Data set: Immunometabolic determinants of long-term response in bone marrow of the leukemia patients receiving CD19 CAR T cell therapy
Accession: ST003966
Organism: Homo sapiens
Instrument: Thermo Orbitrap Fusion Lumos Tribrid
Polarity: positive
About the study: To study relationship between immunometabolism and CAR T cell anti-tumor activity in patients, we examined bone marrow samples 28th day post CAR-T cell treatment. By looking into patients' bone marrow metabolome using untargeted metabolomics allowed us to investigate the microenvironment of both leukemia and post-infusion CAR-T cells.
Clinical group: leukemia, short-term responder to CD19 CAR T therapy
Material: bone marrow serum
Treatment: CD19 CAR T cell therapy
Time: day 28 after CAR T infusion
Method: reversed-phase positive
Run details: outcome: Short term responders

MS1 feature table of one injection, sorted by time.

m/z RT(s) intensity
493.3532 552 1.8e6
519.1289 552 6.8e5
540.3655 553 9.2e5
623.3424 553 1.2e6
558.4209 554 3.4e6
449.3271 554 1.8e6
654.4526 554 1.1e6
676.4650 554 8.0e5
119.0855 555 4.4e6
250.1187 555 1.8e6
281.1383 555 1.7e6
453.1674 555 1.6e6
632.4391 555 1.5e6
135.0804 555 1.4e6
880.6194 555 8.7e5
514.3947 556 3.0e6
427.3141 556 1.1e6
209.1900 556 8.5e5
610.4264 557 1.6e6
792.5675 557 2.9e6
836.5933 557 1.3e6
335.2197 557 8.3e5
313.2375 557 7.9e5
284.3314 558 1.2e6
588.4133 559 1.8e6
123.0804 559 2.7e6
566.4005 559 2.3e6
748.5414 560 4.0e6
470.3687 560 2.4e6
705.9886 560 1.3e6
172.1696 560 6.8e5
544.3873 560 2.7e6
209.1536 560 7.1e5
140.9857 561 3.4e6
727.4999 561 8.4e5
427.1671 561 1.6e6
227.2008 561 1.2e6
285.0946 561 1.2e6
513.8608 562 8.8e5
704.5154 563 4.6e6
312.1597 563 3.8e6
522.3747 563 3.0e6
115.9641 563 2.9e6
705.4863 563 1.1e6
491.8479 563 9.4e5
500.3612 563 4.2e6
661.4606 563 2.2e6
683.4737 563 2.1e6
178.2881 563 8.6e5
357.2789 564 2.7e6
660.4893 565 5.1e6
478.3481 565 3.5e6
115.9640 565 3.0e6
378.2122 565 3.5e6
337.1047 565 1.9e6
149.0597 565 1.8e6
469.8346 565 1.2e6
406.2437 565 9.6e5
539.7095 565 8.4e5
639.4477 566 2.9e6
525.0341 566 6.9e5
510.3555 567 5.0e6
617.4345 567 3.8e6
440.4099 567 1.3e6
938.6613 567 9.3e5
895.6386 567 7.5e5
587.4092 567 7.2e5
456.3350 567 3.1e6
178.2879 567 1.2e6
124.0869 567 1.2e6
447.8217 567 1.1e6
288.2536 567 1.1e6
756.5195 567 9.9e5
595.4215 568 4.3e6
525.3736 568 9.1e5
616.4630 568 5.2e6
116.9619 568 3.8e6
894.6351 568 1.5e6
564.8951 568 9.9e5
850.6091 569 3.2e6
734.5074 569 1.9e6
491.2449 569 1.0e6
757.0224 569 7.3e5
586.9084 569 7.3e5
588.7421 569 6.9e5
425.8089 570 9.2e5
573.4083 570 4.6e6
115.9640 570 3.1e6
640.4785 570 3.1e6
712.4947 570 2.8e6
466.4254 570 2.7e6
434.3219 570 2.2e6
542.8821 570 1.3e6
178.2868 570 1.3e6
553.8726 570 7.6e5
572.4368 571 4.4e6
380.2561 571 4.3e6
116.9619 571 3.6e6
690.4812 571 3.2e6
264.2686 571 1.6e6
242.2017 571 8.5e5
559.0564 572 8.5e5
573.7322 572 6.8e5
611.2864 572 2.2e6
596.4526 572 7.3e5
165.9829 572 7.2e5
668.4687 573 4.6e6
520.8688 573 1.6e6
544.7160 573 1.1e6
637.9421 573 9.1e5
531.8596 573 8.9e5
353.2687 574 7.4e5
786.0433 574 7.4e5
528.4107 574 3.1e6
200.2009 574 1.0e6
646.4553 575 4.9e6
223.0638 575 9.2e5
297.0826 575 8.3e5
626.9202 576 7.4e5
116.9619 576 4.5e6
115.9640 576 3.5e6
482.3605 576 2.6e6
764.0302 576 1.7e6
498.8557 576 1.5e6
529.7059 576 1.1e6
615.9290 576 1.1e6
785.5409 576 8.7e5
996.7028 576 8.2e5
509.8465 576 8.1e5
515.0304 576 7.7e5
624.4423 577 5.4e6
952.6768 577 1.3e6
490.2801 577 1.1e6
764.5287 577 7.3e5
718.5310 577 5.9e6
593.9161 577 1.1e6
477.3440 577 9.2e5
485.3558 578 5.7e6
741.5159 578 2.4e6
116.0526 578 1.1e6
593.0793 578 8.4e5
763.5274 578 1.2e6
578.7386 578 1.0e6
607.7550 578 8.3e5
604.9070 578 8.2e5
463.3428 579 4.4e6
529.2081 579 1.9e6
476.8425 579 1.7e6
178.2895 579 1.3e6
486.3590 579 9.5e5
594.4176 579 8.6e5
325.2009 579 8.5e5
487.8336 579 8.4e5
483.3639 579 6.8e5
116.9619 580 4.5e6
719.5020 580 3.2e6
223.1330 580 3.1e6
468.3083 580 2.8e6
582.8938 580 1.0e6
112.5196 580 9.1e5
572.4041 580 8.8e5
465.8202 580 7.2e5
265.1434 580 2.3e6
147.0805 580 1.9e6
754.5086 580 1.1e6
578.4039 580 8.6e5
674.5047 581 5.7e6
908.6506 581 2.3e6
484.3843 581 1.7e6
454.8296 581 1.4e6
563.7284 581 1.2e6
697.4893 581 4.8e6
571.9029 581 1.4e6
550.3913 581 1.1e6
814.5617 581 1.0e6
241.1984 582 5.3e6
115.9640 582 4.3e6
113.9636 582 1.7e6
549.0531 582 1.4e6
432.8165 582 1.3e6
452.2774 582 1.3e6
382.2717 582 7.1e5
699.9669 582 7.0e5
864.6246 582 3.6e6
441.3297 582 2.5e6
178.2877 582 2.2e6
124.0869 582 1.3e6
560.8806 582 9.1e5
677.9540 582 7.2e5
675.4762 583 5.2e6
299.6260 583 2.1e6
300.1254 583 2.1e6
564.3058 583 1.4e6
792.5500 583 1.1e6
599.2425 583 8.0e5
154.9902 583 7.9e5
116.9619 584 5.2e6
549.8899 584 1.7e6
112.5195 584 1.2e6
534.3781 584 1.1e6
640.3456 584 8.7e5
527.8768 584 1.6e6
612.4229 584 9.1e5
327.0782 584 7.3e5
666.9634 584 7.0e5
630.4787 585 4.4e6
199.1693 585 3.9e6
371.2406 585 1.5e6
327.2144 585 1.4e6
349.2585 585 1.2e6
538.8677 585 9.3e5
322.2590 585 6.9e5
770.5364 585 2.1e6
366.2850 585 1.9e6
520.0367 585 1.0e6
633.9280 585 7.4e5
361.2737 586 1.5e6
622.9368 586 1.1e6
288.1252 586 9.9e5
644.9502 586 9.2e5
490.2802 586 1.5e6
515.3799 586 1.2e6
528.3781 586 1.1e6
597.7512 586 1.1e6
287.6258 586 9.6e5
612.7613 586 9.0e5
431.3157 587 4.0e6
337.2739 587 3.6e6
748.5230 587 2.9e6
771.0381 587 1.7e6
516.8545 587 1.1e6
279.2319 587 1.1e6
519.7023 587 1.0e6
505.8634 587 1.7e6
297.2427 587 1.5e6
285.0945 587 1.3e6
1010.7187 587 1.3e6
112.5193 587 1.0e6
101.0115 587 7.3e5
586.4526 588 3.1e6
123.0804 588 2.8e6
777.5761 588 2.5e6
292.1097 588 2.3e6
291.6104 588 1.8e6
385.2737 588 1.8e6
568.3998 588 1.4e6
583.2116 588 1.4e6
548.2745 588 1.2e6
582.2124 588 1.0e6
623.4387 588 8.5e5
200.2009 589 3.1e6
283.6303 589 1.2e6
583.0760 589 9.6e5
611.9146 589 9.1e5
283.1311 589 8.4e5
843.5829 589 8.0e5
284.1308 589 7.3e5
819.3543 589 6.8e5
592.4110 589 9.8e5
492.3638 590 5.8e6
776.5727 590 5.7e6
483.8505 590 2.2e6
600.9241 590 1.5e6
141.9586 590 7.8e5
726.5102 590 4.4e6
178.2892 590 2.3e6
588.4271 590 2.0e6
494.8415 590 7.9e5
590.4034 590 7.0e5
553.7250 591 1.5e6
966.6924 591 1.4e6
821.5685 591 9.7e5
695.9841 591 7.1e5
279.6100 591 3.5e6
280.1092 591 3.4e6
361.2738 591 2.1e6
578.9106 591 2.0e6
559.2109 591 1.9e6
484.2823 591 1.4e6
558.2125 591 1.4e6
524.2745 591 1.2e6
267.1720 591 1.1e6
498.1583 591 8.7e5
732.5467 592 4.7e6
704.4970 592 4.3e6
235.1695 592 3.7e6
512.3344 592 2.9e6
239.1643 592 1.5e6
223.9886 592 9.3e5
101.0115 592 8.8e5
204.1383 593 4.2e6
461.8375 593 1.3e6
589.9018 593 1.0e6
617.0985 593 9.5e5
283.0788 593 9.1e5
249.1850 593 8.4e5
696.4859 593 7.0e5
632.1083 593 7.0e5
682.4841 593 4.9e6
922.6664 593 2.3e6
539.0499 593 1.4e6
266.6098 593 7.2e5
955.5777 594 4.7e6
535.2112 594 4.4e6
500.2748 594 3.0e6
534.2124 594 2.9e6
460.2827 594 2.7e6
506.7528 594 2.0e6
474.1583 594 1.7e6
473.1597 594 1.2e6
800.0589 594 1.1e6
492.1686 594 1.0e6
306.2794 594 1.0e6
673.9709 594 9.2e5
395.2770 594 9.0e5
567.8885 594 8.5e5
263.2370 594 7.7e5
470.3505 594 4.1e6
508.3760 594 2.9e6
178.2902 594 2.1e6
556.8974 594 1.6e6
112.5196 594 1.1e6
778.5439 594 1.1e6
462.3392 594 8.8e5
548.3840 594 7.1e5
777.5437 595 1.8e6
542.4263 595 1.6e6
158.9860 595 1.2e6
923.6698 595 1.1e6
447.3471 595 1.0e6
651.9578 595 8.5e5
474.3061 595 7.3e5
662.9492 595 6.8e5
660.4712 595 5.9e6
115.9640 595 4.5e6
799.5577 595 1.1e6
175.9547 595 1.1e6
602.7576 595 1.0e6
524.7088 595 9.5e5
878.6403 596 3.5e6
448.3377 596 2.0e6
277.2162 596 1.8e6
439.8242 596 8.1e5
295.2270 596 7.2e5
688.5205 597 3.6e6
123.0804 597 3.1e6
117.9595 597 1.9e6
629.9446 597 1.2e6
534.8845 597 1.8e6
661.4743 597 1.8e6
587.7480 597 1.1e6
545.8757 597 9.0e5
755.5325 598 3.1e6
638.4581 598 5.8e6
573.0724 598 1.0e6
636.7803 598 8.0e5
733.5181 599 3.8e6
416.2645 599 2.2e6
101.5087 599 2.0e6
421.2201 599 1.0e6
444.2956 599 9.7e5
399.2376 599 8.3e5
828.5786 599 7.7e5
639.9630 599 7.1e5
521.3846 599 5.0e6
834.6143 599 4.0e6
178.2895 599 2.1e6
402.2641 599 1.1e6
607.9321 599 9.2e5
101.0115 599 9.1e5
163.0753 599 8.5e5
113.0167 600 2.1e6
618.9227 600 8.1e5
636.4456 600 7.1e5
357.3001 600 1.9e6
512.8713 600 1.5e6
339.2894 600 1.3e6
276.1247 600 1.0e6
174.1278 600 1.0e6
265.2527 600 9.6e5
1024.7345 600 8.7e5
630.4465 600 7.9e5
711.5048 601 4.2e6
123.0804 601 2.8e6
558.7314 601 1.0e6
807.0666 601 9.8e5
607.4295 601 8.1e5
829.0794 601 7.8e5
644.4944 602 2.0e6
275.6255 602 1.1e6
112.5194 602 1.1e6
303.2322 602 1.0e6
499.3716 602 3.4e6
595.4351 602 1.5e6
543.7215 602 1.2e6
445.2951 602 8.9e5
621.7705 602 8.7e5
101.0113 602 8.6e5
529.3802 602 6.8e5
484.2542 603 5.8e6
